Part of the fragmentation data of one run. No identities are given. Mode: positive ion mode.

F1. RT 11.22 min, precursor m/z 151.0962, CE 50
>60% at m/z 75.9838 84.2051 85.6344 121.6232 142.4158.

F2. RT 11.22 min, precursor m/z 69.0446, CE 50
>60% at m/z 69.0445.

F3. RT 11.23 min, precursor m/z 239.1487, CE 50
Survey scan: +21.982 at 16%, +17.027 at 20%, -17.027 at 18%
>60% at m/z 228.4236.
5-25% at m/z 52.2615 59.7653 92.7715 98.0604.

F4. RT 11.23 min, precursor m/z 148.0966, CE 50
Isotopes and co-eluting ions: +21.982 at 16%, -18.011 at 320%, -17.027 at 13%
>60% at m/z 48.8379 50.1242 51.8109 65.5788 93.3099 97.0595.

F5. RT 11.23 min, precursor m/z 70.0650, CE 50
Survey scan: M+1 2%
>60% at m/z 70.0650.
<5% at m/z 43.0541.

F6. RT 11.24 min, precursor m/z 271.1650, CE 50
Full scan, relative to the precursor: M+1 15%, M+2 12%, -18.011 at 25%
>60% at m/z 228.4037.
25-60% at m/z 57.3978 68.7143 116.1930 228.4329.

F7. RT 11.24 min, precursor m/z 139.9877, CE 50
>60% at m/z 116.9723.
25-60% at m/z 57.9348 59.7963 70.0650 82.7881.

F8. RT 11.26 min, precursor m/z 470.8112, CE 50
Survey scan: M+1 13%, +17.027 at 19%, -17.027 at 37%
>60% at m/z 228.4104.
5-25% at m/z 61.2121 64.8280 72.6331 74.8359 108.3321 130.2655 150.6379 167.4623 257.5917 287.0891 342.2287.

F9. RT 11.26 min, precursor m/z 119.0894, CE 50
>60% at m/z 58.0652 81.8877 93.1120 102.0911.

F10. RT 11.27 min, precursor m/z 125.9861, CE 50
>60% at m/z 54.0365 62.9371 74.9863.

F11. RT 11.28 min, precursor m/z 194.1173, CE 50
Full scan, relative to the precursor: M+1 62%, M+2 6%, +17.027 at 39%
>60% at m/z 135.0442.
25-60% at m/z 107.0500 194.1176.
5-25% at m/z 115.0056.

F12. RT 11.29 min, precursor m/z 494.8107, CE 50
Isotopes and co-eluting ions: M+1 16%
>60% at m/z 228.4049.
25-60% at m/z 57.5391 81.5193 88.4744 100.9018 158.5696 228.4355.
5-25% at m/z 92.5720 95.5137.

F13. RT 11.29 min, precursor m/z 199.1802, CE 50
>60% at m/z 56.0261 74.0966 101.8109 119.4567 123.5489 127.8534.

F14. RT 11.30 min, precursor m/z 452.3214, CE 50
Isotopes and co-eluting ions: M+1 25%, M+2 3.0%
>60% at m/z 79.9364 173.8736 182.0307 245.7569 285.7250.

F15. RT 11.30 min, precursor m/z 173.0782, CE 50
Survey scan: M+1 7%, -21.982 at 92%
>60% at m/z 50.7962 57.0543 76.2370 107.4871 151.7625.

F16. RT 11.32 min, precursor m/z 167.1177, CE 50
>60% at m/z 121.0847 167.1195.
25-60% at m/z 46.8737 72.3259.

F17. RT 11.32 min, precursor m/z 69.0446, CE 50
>60% at m/z 69.0447.
5-25% at m/z 41.4753.

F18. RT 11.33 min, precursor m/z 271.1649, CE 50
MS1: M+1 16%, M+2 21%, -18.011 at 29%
>60% at m/z 228.4043.
25-60% at m/z 228.4365.
5-25% at m/z 50.4824 63.2044 70.0648 76.1779 199.5982.

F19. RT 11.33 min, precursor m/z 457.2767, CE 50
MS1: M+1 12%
>60% at m/z 54.0095 113.0057 145.0657 185.9862 352.3357.

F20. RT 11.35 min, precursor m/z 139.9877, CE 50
>60% at m/z 54.8553 59.8439 70.0651 70.0849 111.4399 119.8921 132.4659 137.6159.

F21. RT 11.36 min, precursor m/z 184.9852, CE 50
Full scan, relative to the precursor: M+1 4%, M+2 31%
>60% at m/z 49.3962 63.9896 64.4674 69.7330 70.6044 110.1716 160.2914 172.8020 182.9306.

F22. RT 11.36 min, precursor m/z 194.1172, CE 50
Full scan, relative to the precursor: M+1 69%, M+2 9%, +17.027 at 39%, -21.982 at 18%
>60% at m/z 135.0439.
25-60% at m/z 107.0492 123.9650 194.1180.

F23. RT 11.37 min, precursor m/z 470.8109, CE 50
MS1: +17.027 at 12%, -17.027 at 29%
>60% at m/z 228.4100.
25-60% at m/z 93.6703 97.9494 99.3213 110.6231 128.5780 136.6968 144.3919 210.4546 291.9529.
5-25% at m/z 65.3663.

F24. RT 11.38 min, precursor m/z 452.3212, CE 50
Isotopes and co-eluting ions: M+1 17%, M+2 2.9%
>60% at m/z 228.4263.
5-25% at m/z 73.7640 83.3204 163.5870 235.0798 248.5273.

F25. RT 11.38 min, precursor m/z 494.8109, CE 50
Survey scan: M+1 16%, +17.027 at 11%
>60% at m/z 228.4010 228.4281.
25-60% at m/z 55.1865 61.5958 117.6713 176.5651 294.3406 372.6710 403.8400.

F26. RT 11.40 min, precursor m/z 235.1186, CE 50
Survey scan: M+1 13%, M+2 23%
>60% at m/z 110.0712 235.1211.
25-60% at m/z 73.9548 164.9739.

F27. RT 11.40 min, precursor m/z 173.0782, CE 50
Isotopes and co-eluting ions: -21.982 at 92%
>60% at m/z 48.7168 49.9560 61.2474 164.2025.

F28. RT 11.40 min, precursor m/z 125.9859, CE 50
>60% at m/z 68.2408 73.3349 76.9783 94.8662 120.9614.

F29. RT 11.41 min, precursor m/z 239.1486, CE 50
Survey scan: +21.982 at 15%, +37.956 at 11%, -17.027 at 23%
>60% at m/z 228.4283.
25-60% at m/z 52.3500 56.4021 68.1108 76.3645 85.4561.

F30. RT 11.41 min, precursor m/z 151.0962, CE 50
>60% at m/z 54.7724 56.9829 91.7248.

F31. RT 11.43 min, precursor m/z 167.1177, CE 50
>60% at m/z 121.0844.
25-60% at m/z 151.9739.
5-25% at m/z 51.9766 94.8741.

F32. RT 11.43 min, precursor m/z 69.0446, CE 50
>60% at m/z 69.0446.
5-25% at m/z 46.0973 60.8030.

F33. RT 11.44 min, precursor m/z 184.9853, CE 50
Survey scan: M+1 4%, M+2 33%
>60% at m/z 49.4706 82.5387 142.9938.

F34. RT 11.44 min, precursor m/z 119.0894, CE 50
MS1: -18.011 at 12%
>60% at m/z 43.6216 58.0650 102.0916.

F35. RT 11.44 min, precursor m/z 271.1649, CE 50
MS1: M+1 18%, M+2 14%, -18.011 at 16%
>60% at m/z 228.4165.
25-60% at m/z 152.5599.

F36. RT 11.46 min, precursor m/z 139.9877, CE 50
>60% at m/z 116.9719.
25-60% at m/z 47.9436 52.0133 70.0652 71.0688.

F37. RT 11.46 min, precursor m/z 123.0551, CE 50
>60% at m/z 123.0555.
25-60% at m/z 41.1715 43.1511 57.2016 62.7479 74.6684 82.2809 116.9168.

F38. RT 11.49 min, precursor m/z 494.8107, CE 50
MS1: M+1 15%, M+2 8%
>60% at m/z 228.4180.
5-25% at m/z 86.9781 96.2420 97.5306 170.5557.

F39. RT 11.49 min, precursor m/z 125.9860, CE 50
>60% at m/z 50.9668 82.0882 84.9407.

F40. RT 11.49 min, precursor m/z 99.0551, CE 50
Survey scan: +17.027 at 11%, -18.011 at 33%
>60% at m/z 99.0553.
25-60% at m/z 66.9291.

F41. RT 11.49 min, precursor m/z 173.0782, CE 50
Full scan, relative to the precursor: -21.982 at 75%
>60% at m/z 67.7794 92.9439 122.1793 155.0006 164.0452.

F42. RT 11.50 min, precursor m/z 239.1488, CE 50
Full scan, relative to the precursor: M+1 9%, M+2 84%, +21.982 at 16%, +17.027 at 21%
>60% at m/z 228.4238.
25-60% at m/z 63.4542 73.2003 91.6658 142.0915.

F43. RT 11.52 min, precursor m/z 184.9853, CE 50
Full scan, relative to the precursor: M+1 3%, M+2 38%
>60% at m/z 42.1267 57.1906 71.3357 72.7082 86.5289 156.3498 168.3191 181.1386.

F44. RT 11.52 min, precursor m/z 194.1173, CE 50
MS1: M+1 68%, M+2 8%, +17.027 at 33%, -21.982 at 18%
>60% at m/z 135.0442 194.1177.
25-60% at m/z 61.6001 74.3843 84.4660 88.7859.

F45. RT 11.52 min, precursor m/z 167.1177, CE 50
>60% at m/z 121.0842.
25-60% at m/z 59.3741 64.1293 127.5902 128.4827 128.9259 132.7426 167.1171.

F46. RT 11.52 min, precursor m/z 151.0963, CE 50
>60% at m/z 40.4907 40.7158 42.5893 58.4169 88.2039.

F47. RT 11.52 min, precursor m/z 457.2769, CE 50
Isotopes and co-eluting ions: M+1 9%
>60% at m/z 228.4093.
25-60% at m/z 56.8751 60.5374 71.0350 71.3696 228.4365 251.3110 457.2747.

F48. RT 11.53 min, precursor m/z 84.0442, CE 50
>60% at m/z 56.0494 84.0443.

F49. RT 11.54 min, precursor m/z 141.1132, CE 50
>60% at m/z 72.0808 141.1141.
25-60% at m/z 84.5870 86.6937 114.2087 133.5676.

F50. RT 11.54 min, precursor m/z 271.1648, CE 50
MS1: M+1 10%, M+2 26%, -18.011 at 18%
>60% at m/z 55.9282 154.0230 165.9611 169.1973.

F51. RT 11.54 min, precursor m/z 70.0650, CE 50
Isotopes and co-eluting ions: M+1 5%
>60% at m/z 70.0650.
<5% at m/z 55.1471.

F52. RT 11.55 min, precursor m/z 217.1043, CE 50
>60% at m/z 72.0810.
25-60% at m/z 48.9741 60.9698 158.8074 211.2267.

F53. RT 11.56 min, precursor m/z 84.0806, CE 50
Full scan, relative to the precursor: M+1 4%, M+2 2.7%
>60% at m/z 84.0807.
25-60% at m/z 56.0493.

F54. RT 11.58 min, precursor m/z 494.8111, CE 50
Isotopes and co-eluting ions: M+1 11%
>60% at m/z 55.5294 67.7373 69.4740 90.4257 93.5981 96.4781 228.4094.

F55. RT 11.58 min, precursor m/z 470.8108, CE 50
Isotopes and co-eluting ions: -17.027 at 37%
>60% at m/z 117.0544 243.8431 246.8375 278.1295.

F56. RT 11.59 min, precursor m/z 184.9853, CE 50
>60% at m/z 68.8872 81.4056 97.5205 105.9999 135.4314 141.4110.

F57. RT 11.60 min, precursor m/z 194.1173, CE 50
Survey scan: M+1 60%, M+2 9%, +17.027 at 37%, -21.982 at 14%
>60% at m/z 135.0443.
25-60% at m/z 107.0491.
5-25% at m/z 58.0653 194.1178.

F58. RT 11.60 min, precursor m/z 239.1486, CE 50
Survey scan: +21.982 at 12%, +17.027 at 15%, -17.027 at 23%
>60% at m/z 228.4287.
25-60% at m/z 228.3989.
5-25% at m/z 172.5402 211.6100 226.1205.

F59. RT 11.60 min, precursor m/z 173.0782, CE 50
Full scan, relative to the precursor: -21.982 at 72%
>60% at m/z 45.6043 47.6181 82.5904 83.2787 125.5107 167.8373.

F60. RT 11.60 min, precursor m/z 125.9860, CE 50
>60% at m/z 71.8095 77.7459.

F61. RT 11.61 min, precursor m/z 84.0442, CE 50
>60% at m/z 56.0494 84.0440.

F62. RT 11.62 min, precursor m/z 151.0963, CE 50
>60% at m/z 44.6954 117.7605.

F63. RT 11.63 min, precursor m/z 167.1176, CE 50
>60% at m/z 121.0840.
25-60% at m/z 41.2153 48.5239 53.5103 58.0074 71.2417 136.4736 149.4647.

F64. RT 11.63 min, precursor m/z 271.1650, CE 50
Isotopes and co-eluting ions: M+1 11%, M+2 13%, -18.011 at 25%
>60% at m/z 228.4043 228.4349.
25-60% at m/z 77.5356 84.3068 89.9198 98.3806 143.5008 173.1629 256.3979.

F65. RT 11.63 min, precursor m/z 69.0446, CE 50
>60% at m/z 69.0445.
5-25% at m/z 45.3235.

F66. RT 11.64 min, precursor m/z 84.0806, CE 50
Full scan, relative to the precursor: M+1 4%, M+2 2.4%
>60% at m/z 84.0807.
5-25% at m/z 56.0495.

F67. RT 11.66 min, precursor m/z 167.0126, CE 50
>60% at m/z 121.0843.
25-60% at m/z 40.3620 47.8995 56.8224 59.5811 63.7965 71.8592 84.4065 139.1237 159.4950.

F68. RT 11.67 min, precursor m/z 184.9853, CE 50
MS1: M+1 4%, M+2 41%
>60% at m/z 49.0329 49.6242 50.7458.

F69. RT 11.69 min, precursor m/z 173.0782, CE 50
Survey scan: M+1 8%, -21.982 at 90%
>60% at m/z 69.9552 93.9250 140.0907 160.1300.

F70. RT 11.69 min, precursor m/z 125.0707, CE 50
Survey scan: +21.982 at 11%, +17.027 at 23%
>60% at m/z 125.0711.
25-60% at m/z 71.8007 73.3978 87.2259 93.0126 112.0231.

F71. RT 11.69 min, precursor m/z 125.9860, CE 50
>60% at m/z 40.7341.

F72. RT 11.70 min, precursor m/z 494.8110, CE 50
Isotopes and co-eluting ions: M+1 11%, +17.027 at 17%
>60% at m/z 84.9790 124.0882 259.9999 391.8236.

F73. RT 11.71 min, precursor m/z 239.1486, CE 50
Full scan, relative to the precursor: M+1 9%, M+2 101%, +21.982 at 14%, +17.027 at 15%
>60% at m/z 75.9034 145.1232 173.8340 225.7829.

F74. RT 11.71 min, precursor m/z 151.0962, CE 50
>60% at m/z 46.0268 93.3615.

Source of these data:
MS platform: Thermo Orbitrap Exploris 240
Sample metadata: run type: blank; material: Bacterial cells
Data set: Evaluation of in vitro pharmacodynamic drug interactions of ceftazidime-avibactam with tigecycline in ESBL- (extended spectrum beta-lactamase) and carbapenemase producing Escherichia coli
